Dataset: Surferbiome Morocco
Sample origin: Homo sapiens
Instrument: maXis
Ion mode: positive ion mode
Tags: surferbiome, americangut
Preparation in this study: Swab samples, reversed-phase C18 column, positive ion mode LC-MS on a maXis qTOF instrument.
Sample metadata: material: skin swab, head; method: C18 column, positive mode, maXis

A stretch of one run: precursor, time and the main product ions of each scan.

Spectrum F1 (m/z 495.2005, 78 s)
149.082 9
185.085 14
219.161 9
223.074 9
240.019 8
269.093 11
337.108 100
338.110 19
342.944 8
347.135 11

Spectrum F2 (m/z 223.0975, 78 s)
79.020 35
89.064 38
119.050 38
121.071 34
140.077 42
158.068 39
161.061 32
165.061 47
165.097 32
223.096 100

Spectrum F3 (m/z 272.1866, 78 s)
98.028 25
103.076 25
114.092 100
165.132 27
175.066 24
185.046 25
188.076 25
233.055 27
239.133 27
241.120 26

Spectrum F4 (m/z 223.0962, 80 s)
109.064 53
118.046 45
134.942 42
165.092 43
178.080 50
188.016 47
189.133 55
202.072 42
206.136 40
223.094 100

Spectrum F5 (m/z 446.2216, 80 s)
86.100 45
132.105 78
149.061 100
170.995 48
177.057 46
233.081 56
234.088 56
331.233 47
337.106 48
401.092 40

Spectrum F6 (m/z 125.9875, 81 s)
80.050 91
81.072 78
84.960 81
107.086 100
108.091 68
124.053 100

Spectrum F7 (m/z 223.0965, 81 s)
97.969 73
123.043 90
133.099 94
141.963 100
143.110 73
169.129 86
179.108 84
187.101 87
205.121 81
207.139 77

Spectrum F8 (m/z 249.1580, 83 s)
93.072 39
109.062 41
122.960 43
136.075 100
189.078 51
196.098 42
197.082 45
213.113 43
225.041 41
233.101 39

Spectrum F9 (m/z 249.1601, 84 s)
114.092 20
120.078 21
120.093 21
125.100 22
136.074 100
136.901 19
138.059 22
156.960 19
233.073 18
233.140 18

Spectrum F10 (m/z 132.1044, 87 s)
86.100 27
87.101 10
107.051 9
110.023 4
112.009 10
113.063 11
113.967 7
115.076 10
132.104 100

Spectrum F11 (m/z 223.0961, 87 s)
105.037 22
119.054 23
127.080 29
157.050 22
179.071 44
187.099 26
207.071 23
212.083 26
215.060 23
223.094 100

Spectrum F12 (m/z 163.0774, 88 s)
105.035 100
106.040 30
110.032 30
121.974 25
131.045 34
139.051 34
142.051 25
143.999 34
153.877 32
163.080 99

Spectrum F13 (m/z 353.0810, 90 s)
105.039 55
111.079 64
114.094 100
181.086 71
181.114 51
195.064 57
251.130 54
264.984 50
265.113 51
270.059 50

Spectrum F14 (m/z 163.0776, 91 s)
81.036 43
89.062 29
93.035 29
105.036 71
105.055 38
106.036 38
119.089 28
143.021 30
149.017 33
163.080 100

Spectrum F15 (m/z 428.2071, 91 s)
96.087 18
114.093 100
115.096 27
120.997 16
149.061 18
149.082 15
150.065 17
157.087 16
319.054 17
426.201 15

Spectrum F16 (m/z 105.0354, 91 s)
81.523 24
84.258 17
93.156 21
105.036 100

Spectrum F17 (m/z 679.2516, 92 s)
163.082 4
224.740 5
243.104 4
252.028 4
337.108 68
338.106 14
365.138 100
366.021 4
366.140 19
368.156 5

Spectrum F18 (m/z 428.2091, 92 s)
106.930 10
111.047 9
114.059 10
114.093 100
149.065 16
150.062 9
196.092 9
225.115 17
265.142 11
369.123 9

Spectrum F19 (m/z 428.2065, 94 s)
114.093 100
149.062 33
160.987 10
163.169 11
181.052 11
196.020 10
201.019 11
206.013 11
291.092 11
334.094 13

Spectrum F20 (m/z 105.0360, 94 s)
81.646 27
101.526 22
105.035 100

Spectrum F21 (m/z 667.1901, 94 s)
265.236 12
337.106 15
338.106 21
349.145 12
351.120 15
351.202 15
351.415 12
353.078 100
355.085 15
383.113 13

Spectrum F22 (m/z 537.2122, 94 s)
174.126 11
179.004 13
185.114 10
221.075 11
223.124 14
225.112 15
233.074 11
313.040 10
337.106 100
338.112 18

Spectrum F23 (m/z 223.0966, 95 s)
89.940 78
111.005 100
157.975 72
164.112 85
165.058 88
165.102 90
171.062 92
177.057 85
198.975 88
207.107 97

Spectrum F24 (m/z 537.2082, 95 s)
191.169 5
203.116 6
225.114 10
337.106 100
338.113 29
349.091 6
365.132 13
470.221 8
501.208 6
528.726 6

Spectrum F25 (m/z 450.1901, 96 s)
105.037 15
163.077 15
277.194 15
307.061 14
320.148 15
335.090 16
336.211 14
337.106 100
337.156 16
338.112 26

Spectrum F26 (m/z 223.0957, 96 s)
83.087 12
121.071 23
169.123 13
177.060 14
178.085 13
179.078 13
192.074 16
204.106 20
205.126 15
223.095 100

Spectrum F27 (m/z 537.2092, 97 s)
225.120 13
238.997 9
257.019 10
337.106 100
337.154 13
338.108 14
352.096 8
354.083 10
365.145 8
366.141 12

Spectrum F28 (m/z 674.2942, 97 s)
105.031 32
150.066 32
163.079 100
164.081 52
308.062 31
315.126 38
343.156 77
343.227 33
344.159 36
365.142 39

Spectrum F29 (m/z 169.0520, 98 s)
85.067 12
95.092 13
107.089 13
111.012 16
125.105 15
138.043 15
141.056 26
142.060 13
153.091 13
169.055 100

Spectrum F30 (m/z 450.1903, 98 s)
207.079 16
223.098 16
233.089 17
261.112 16
267.111 15
306.028 15
309.071 20
337.106 100
338.110 60
338.179 17

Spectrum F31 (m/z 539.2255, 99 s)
223.140 10
225.114 24
228.913 11
259.051 9
270.053 10
337.108 100
338.113 29
339.116 10
365.137 13
394.989 9

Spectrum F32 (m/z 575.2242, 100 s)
185.081 13
233.080 29
245.068 13
262.119 14
278.191 13
334.105 17
337.108 35
337.146 13
365.137 100
366.138 13

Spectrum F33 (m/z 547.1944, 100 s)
233.083 13
234.088 7
269.101 5
337.107 100
338.108 28
339.047 6
339.113 8
359.219 6
365.144 6
373.014 6

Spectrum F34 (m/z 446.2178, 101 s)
97.029 45
132.105 100
149.063 35
181.050 40
199.178 41
231.075 37
315.143 47
337.116 36
389.171 50
417.077 37

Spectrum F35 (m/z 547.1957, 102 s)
95.933 5
115.964 4
181.052 4
231.105 5
233.082 15
234.081 7
335.170 4
337.107 100
338.107 16
339.108 5

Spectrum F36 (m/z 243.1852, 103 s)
97.109 33
101.062 34
102.095 61
150.033 33
152.981 37
164.028 36
173.128 38
193.134 52
225.077 48
243.183 100

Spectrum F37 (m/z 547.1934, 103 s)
149.123 4
233.081 20
234.085 4
249.033 4
276.129 4
308.683 4
337.106 100
338.109 12
339.106 7
479.378 5

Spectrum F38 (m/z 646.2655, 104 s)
105.033 6
149.062 100
150.065 7
275.090 6
315.124 42
316.131 9
332.152 12
337.107 22
387.158 6
630.644 7

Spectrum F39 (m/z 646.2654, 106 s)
149.063 100
150.063 19
294.067 11
315.125 58
316.129 25
332.150 25
333.210 12
337.107 48
365.128 12
555.011 12

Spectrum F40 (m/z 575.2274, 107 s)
199.181 21
225.080 26
288.986 22
295.135 29
337.107 51
357.087 20
365.142 100
366.141 26
367.149 20
391.091 21

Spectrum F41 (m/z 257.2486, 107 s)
105.078 52
121.071 53
129.096 48
135.081 45
157.102 44
192.149 46
197.079 54
229.118 46
239.127 46
257.252 100

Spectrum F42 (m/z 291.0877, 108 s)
121.073 45
123.047 100
139.043 76
140.047 58
169.072 44
174.058 47
218.062 44
227.163 46
258.085 45
273.149 44

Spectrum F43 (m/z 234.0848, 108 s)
101.066 42
105.037 41
111.045 43
131.050 40
162.031 46
163.075 36
207.105 36
211.051 39
215.031 43
234.083 100

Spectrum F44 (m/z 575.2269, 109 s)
141.155 29
197.088 28
233.078 62
261.112 54
315.118 30
337.108 79
365.138 100
366.139 72
389.140 30
533.142 27

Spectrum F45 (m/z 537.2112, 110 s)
102.923 8
183.069 9
217.103 8
225.109 33
329.059 8
337.108 100
337.197 8
338.109 23
423.254 7
455.138 7

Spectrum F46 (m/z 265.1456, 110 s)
105.033 49
109.066 28
143.086 29
168.008 31
175.084 35
187.110 31
215.026 30
239.146 31
249.149 32
265.142 100

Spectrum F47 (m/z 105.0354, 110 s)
99.030 18
105.036 100

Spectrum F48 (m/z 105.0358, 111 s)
99.131 15
105.036 100

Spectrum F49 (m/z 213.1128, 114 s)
106.041 79
149.059 77
149.099 79
155.071 82
169.056 80
177.118 85
178.089 96
197.118 77
200.048 100
201.070 91

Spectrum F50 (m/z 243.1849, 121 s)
102.090 19
109.066 31
120.082 38
132.101 20
155.033 20
187.044 22
193.139 20
208.095 24
209.120 23
243.183 100

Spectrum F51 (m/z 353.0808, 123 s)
85.069 75
154.072 79
203.060 72
205.087 74
222.087 79
271.105 75
275.116 76
281.200 100
332.091 71
334.203 70

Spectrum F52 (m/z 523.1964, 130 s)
136.076 7
195.102 12
209.081 14
250.085 6
274.056 6
281.106 6
337.108 100
338.107 26
339.106 12
521.257 7

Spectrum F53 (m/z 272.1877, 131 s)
123.118 18
141.055 18
145.121 17
169.977 16
194.071 18
216.085 16
237.112 18
241.098 19
256.167 18
272.187 100

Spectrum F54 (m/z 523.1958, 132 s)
110.075 11
167.023 10
183.088 10
209.082 17
211.081 15
311.137 11
326.957 10
337.109 100
338.110 31
416.123 11

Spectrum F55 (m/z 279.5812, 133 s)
105.070 47
117.070 76
127.040 100
158.999 62
185.085 64
218.113 50
233.133 74
259.071 65
263.090 57
268.074 80

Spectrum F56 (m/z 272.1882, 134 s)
83.093 16
109.068 17
133.054 12
202.194 11
237.118 12
239.170 11
250.079 13
253.109 15
265.036 11
272.189 100

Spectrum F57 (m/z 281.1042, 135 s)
105.073 72
127.042 86
211.063 69
259.066 99
263.094 83
265.146 66
268.073 68
269.084 59
279.192 100
281.104 79

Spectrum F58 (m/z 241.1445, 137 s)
123.084 60
132.103 100
145.102 55
167.069 61
177.092 62
181.047 56
189.093 70
190.104 60
207.102 74
217.079 55

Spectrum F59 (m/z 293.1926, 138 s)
103.093 48
123.120 58
125.094 54
133.108 50
164.026 52
225.050 55
235.075 53
258.151 50
274.074 49
293.195 100

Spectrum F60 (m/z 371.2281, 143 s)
89.061 100
101.064 36
133.091 53
138.066 37
174.105 36
177.115 99
241.009 35
262.138 35
263.178 37
371.229 53

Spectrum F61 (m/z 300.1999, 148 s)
124.002 25
159.068 36
193.141 100
202.107 34
203.136 25
216.130 48
267.124 29
281.139 30
283.158 29
300.203 68

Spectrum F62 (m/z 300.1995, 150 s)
102.095 100
114.093 45
149.063 48
187.074 29
193.140 79
202.110 29
206.148 33
216.122 33
242.133 29
300.199 77

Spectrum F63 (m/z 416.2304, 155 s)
89.063 12
123.117 16
133.088 12
177.113 20
202.112 29
216.125 36
228.126 12
245.137 12
414.213 10
416.230 100

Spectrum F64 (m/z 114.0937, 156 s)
93.074 2
95.088 23
105.045 2
106.097 2
114.094 100

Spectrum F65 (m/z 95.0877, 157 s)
86.903 25
93.074 26
95.088 100

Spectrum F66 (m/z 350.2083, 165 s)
123.121 30
145.051 33
153.053 22
202.109 55
216.125 23
243.150 55
249.111 29
250.156 39
320.105 41
350.209 100

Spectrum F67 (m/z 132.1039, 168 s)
84.871 12
86.099 81
87.051 11
87.102 5
113.965 15
132.105 100

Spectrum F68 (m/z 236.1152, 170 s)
105.035 15
117.058 14
159.069 100
173.118 22
201.065 15
201.115 15
217.080 19
218.129 41
219.064 14
219.109 16

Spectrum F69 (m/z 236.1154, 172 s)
103.040 24
121.104 20
159.067 100
165.064 19
175.119 27
198.093 20
218.163 20
219.102 24
219.167 20
223.104 24

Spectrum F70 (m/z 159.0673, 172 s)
97.991 18
99.046 15
102.096 15
106.996 21
112.993 13
117.929 12
131.976 15
140.115 13
141.091 34
159.067 100

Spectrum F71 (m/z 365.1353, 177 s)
95.054 15
121.067 10
129.051 10
133.065 10
155.081 11
163.074 12
171.121 13
176.078 10
328.160 15
365.131 100

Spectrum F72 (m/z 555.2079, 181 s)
155.072 13
181.052 100
182.055 27
199.062 32
237.113 13
285.138 10
293.142 11
337.107 30
343.104 42
344.110 12

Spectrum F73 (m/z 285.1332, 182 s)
125.065 14
192.149 14
209.122 20
233.114 14
243.232 20
249.148 20
251.132 17
251.160 14
264.105 14
285.134 100

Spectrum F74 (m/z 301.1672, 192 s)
111.050 50
153.131 73
181.123 65
183.107 36
207.145 35
209.118 73
267.161 100
282.154 35
285.184 55
301.167 76

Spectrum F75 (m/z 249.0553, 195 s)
118.091 16
121.106 14
151.035 14
177.005 13
179.809 13
188.087 13
191.070 13
209.124 13
230.073 46
249.055 100

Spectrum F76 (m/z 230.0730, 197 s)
105.035 55
106.040 20
149.062 50
150.065 99
151.068 12
160.992 17
179.005 18
197.014 19
212.104 30
230.073 100

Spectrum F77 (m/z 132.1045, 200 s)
86.098 70
87.102 10
115.040 8
132.105 100

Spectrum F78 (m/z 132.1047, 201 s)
86.099 56
86.908 3
113.942 10
115.963 9
132.105 100

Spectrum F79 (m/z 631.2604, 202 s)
175.110 8
181.052 100
182.056 10
199.062 13
217.126 11
235.134 9
253.147 12
289.168 17
325.094 14
343.105 32

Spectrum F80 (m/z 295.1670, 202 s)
95.091 30
101.060 29
105.035 48
109.067 48
153.092 30
171.149 35
259.158 39
277.160 59
293.209 42
295.167 100

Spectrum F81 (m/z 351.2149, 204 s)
122.097 8
181.057 12
199.114 7
279.171 9
292.103 7
332.219 8
333.210 15
341.103 7
349.203 15
351.217 100

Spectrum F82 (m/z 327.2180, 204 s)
99.046 82
118.088 100
119.090 89
161.099 67
169.091 88
181.096 68
189.124 77
227.167 69
291.112 67
309.204 82

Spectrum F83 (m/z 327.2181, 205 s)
97.068 69
121.105 72
123.086 70
125.100 74
163.114 77
167.105 77
199.104 71
277.183 100
295.197 81
309.208 93

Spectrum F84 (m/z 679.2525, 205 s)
241.135 13
335.187 14
337.106 58
338.109 10
351.212 40
365.138 100
366.142 31
367.142 16
367.210 24
546.842 11

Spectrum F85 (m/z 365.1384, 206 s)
95.030 13
95.048 12
167.073 16
217.138 17
240.093 13
243.103 15
251.127 25
309.164 12
349.175 14
365.138 100

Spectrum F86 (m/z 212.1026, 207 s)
93.070 4
101.040 3
105.035 48
106.038 3
144.978 3
149.062 100
150.064 17
175.081 2
193.123 4
212.100 3

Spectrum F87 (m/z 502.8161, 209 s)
89.060 87
131.073 73
133.086 74
177.112 100
188.102 60
199.144 47
221.141 59
297.174 42
494.295 41
501.272 67

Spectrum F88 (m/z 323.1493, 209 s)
94.072 16
155.108 12
161.099 12
169.111 13
177.093 13
285.177 14
288.200 21
306.210 15
307.196 21
323.148 100

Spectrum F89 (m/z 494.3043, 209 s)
89.063 56
102.088 27
133.088 100
151.038 38
199.129 37
221.138 44
265.160 26
296.106 28
337.107 28
338.107 40

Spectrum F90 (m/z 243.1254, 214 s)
105.050 51
133.101 68
136.116 43
154.122 90
183.069 41
191.136 43
200.164 100
207.106 64
209.155 54
226.118 43

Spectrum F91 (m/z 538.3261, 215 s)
89.061 61
123.118 40
125.062 41
133.088 100
142.089 51
177.115 94
209.163 54
247.311 35
337.105 96
536.293 38

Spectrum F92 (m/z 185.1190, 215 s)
85.030 59
95.086 68
97.993 60
107.092 69
114.131 63
121.101 68
139.112 63
163.118 100
176.091 80
179.111 67

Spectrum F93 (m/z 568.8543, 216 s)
86.051 35
89.062 67
104.108 56
133.090 94
174.120 38
177.115 67
184.077 53
221.138 100
414.159 35
567.308 85

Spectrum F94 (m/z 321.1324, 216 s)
98.983 21
175.079 17
175.100 17
217.121 18
220.110 20
223.095 18
224.988 17
273.214 18
285.193 18
321.133 100

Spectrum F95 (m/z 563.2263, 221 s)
183.102 8
249.112 23
250.111 6
251.135 7
335.183 6
335.216 6
337.107 100
338.109 16
339.186 6
439.182 7

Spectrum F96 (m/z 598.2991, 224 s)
151.077 15
184.076 100
322.087 14
332.124 15
349.183 17
520.296 16
554.656 15
590.869 16
596.342 19
598.301 46

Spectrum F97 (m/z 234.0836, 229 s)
97.997 32
123.083 29
125.060 32
133.102 37
157.097 28
161.109 30
167.111 31
207.107 29
230.900 32
234.087 100

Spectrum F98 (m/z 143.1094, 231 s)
84.960 31
85.068 33
93.031 35
97.066 32
97.105 72
98.063 30
98.101 32
121.067 46
131.973 31
143.108 100

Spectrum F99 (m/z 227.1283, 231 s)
105.035 34
105.070 22
149.060 100
150.068 27
180.139 33
191.144 26
204.225 24
209.156 39
211.097 50
212.101 32

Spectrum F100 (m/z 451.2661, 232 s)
95.092 14
155.115 14
173.121 15
251.125 18
337.104 28
431.227 17
433.254 16
449.252 24
449.359 20
451.267 100

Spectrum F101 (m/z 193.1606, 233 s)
99.046 71
133.108 43
135.083 40
135.128 67
149.136 47
151.118 42
154.080 40
163.039 45
175.150 60
193.158 100

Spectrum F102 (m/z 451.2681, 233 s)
97.066 24
125.100 13
133.072 13
145.104 18
227.128 22
275.166 16
432.235 19
449.207 16
449.253 35
451.264 100

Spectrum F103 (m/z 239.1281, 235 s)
105.034 18
109.070 14
123.043 12
160.996 19
163.077 100
164.084 19
175.158 12
223.169 21
226.116 12
239.124 65

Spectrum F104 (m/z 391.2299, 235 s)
157.086 29
171.103 22
213.112 33
217.146 100
231.127 36
245.140 32
262.120 54
355.213 46
373.225 89
389.173 23

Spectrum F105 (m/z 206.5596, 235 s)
105.035 100
135.113 42
145.066 41
147.084 37
160.991 42
171.070 53
174.076 47
194.099 50
195.056 55
197.011 44

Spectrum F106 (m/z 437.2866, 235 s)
106.040 17
158.093 16
177.114 21
183.107 20
193.062 18
249.209 17
420.282 18
435.237 53
435.272 51
437.289 100

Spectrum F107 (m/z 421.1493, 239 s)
148.123 3
180.992 5
233.080 5
235.111 3
243.075 3
311.123 5
384.149 3
419.156 3
419.242 8
421.150 100

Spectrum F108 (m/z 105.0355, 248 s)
90.127 9
105.038 100

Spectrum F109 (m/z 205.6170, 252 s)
97.103 12
105.036 13
167.098 14
175.032 11
176.098 22
185.104 67
186.108 15
194.108 100
203.113 28
204.115 10

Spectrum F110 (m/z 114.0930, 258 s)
97.048 13
97.070 9
107.845 1
114.094 100

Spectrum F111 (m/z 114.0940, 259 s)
87.062 16
96.043 15
96.085 16
114.093 100

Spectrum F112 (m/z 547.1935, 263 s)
233.080 23
264.160 6
315.200 6
337.107 100
338.109 23
373.206 7
374.229 7
393.162 7
491.305 6
545.340 10

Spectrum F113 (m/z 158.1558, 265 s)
79.001 10
79.054 6
81.076 9
83.048 9
97.967 8
102.094 19
123.081 11
130.010 9
139.112 7
158.156 100

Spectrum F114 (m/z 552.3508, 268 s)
121.102 24
133.087 71
177.113 35
184.076 42
189.111 22
245.140 56
290.213 29
549.306 29
550.311 22
552.352 100

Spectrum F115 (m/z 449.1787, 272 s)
118.088 6
227.124 7
245.142 5
249.156 6
333.097 13
415.236 9
432.270 6
447.235 8
447.270 6
449.181 100

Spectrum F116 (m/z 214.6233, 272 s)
77.045 93
107.043 64
126.937 61
151.070 60
167.106 56
184.099 56
195.138 86
196.146 100
197.099 60
213.011 76

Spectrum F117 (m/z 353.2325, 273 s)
109.066 27
119.083 38
126.859 28
131.089 26
149.059 37
186.143 31
245.059 31
285.107 26
351.213 44
353.233 100

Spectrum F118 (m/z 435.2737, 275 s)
81.074 14
135.084 18
169.090 15
183.105 14
227.129 22
303.146 13
399.236 14
433.216 24
433.253 41
435.272 100
